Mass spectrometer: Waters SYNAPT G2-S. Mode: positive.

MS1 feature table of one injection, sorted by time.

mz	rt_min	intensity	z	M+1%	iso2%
549.484	14.97	3.3e3	-	-	-
782.639	14.97	3.0e3	-	-	-
783.986	14.97	3.0e3	-	-	-
634.559	14.97	2.9e3	-	-	-
654.533	14.97	2.9e3	-	-	-
783.308	14.97	2.6e3	2	100	-
672.538	14.97	2.6e3	-	-	-
464.278	14.97	1.9e3	-	-	-
746.565	15.03	1.2e4	1	47	-
776.459	15.03	7.9e3	-	-	-
812.532	15.03	6.8e3	-	-	-
607.490	15.03	6.8e3	-	-	-
840.574	15.03	6.3e3	1	75	-
780.503	15.03	5.0e3	-	-	-
663.450	15.03	4.7e3	-	-	-
783.464	15.03	4.7e3	-	-	-
833.511	15.03	4.4e3	-	-	-
670.558	15.03	3.7e3	-	-	-
834.502	15.03	3.4e3	-	-	-
701.569	15.03	3.3e3	-	-	-
793.499	15.03	3.1e3	-	-	-
699.592	15.03	2.6e3	-	-	-
848.270	15.03	2.6e3	1	82	-
691.505	15.03	2.4e3	-	-	-
714.504	15.10	1.3e4	1	41	-
537.533	15.10	1.1e4	-	-	-
573.486	15.10	6.2e3	-	-	-
736.492	15.10	4.5e3	-	-	-
355.284	15.10	4.2e3	-	-	-
775.555	15.10	3.5e3	-	-	-
621.357	15.10	2.6e3	-	-	-
846.602	15.10	2.3e3	-	-	-
603.529	15.10	2.2e3	-	-	-
578.413	15.18	1.3e4	-	-	-
830.506	15.18	1.2e4	1	38	-
831.499	15.18	5.4e3	-	-	-
209.012	15.18	5.0e3	-	-	-
611.521	15.18	4.0e3	-	-	-
846.725	15.18	3.1e3	-	-	-
810.110	15.18	2.9e3	-	-	-
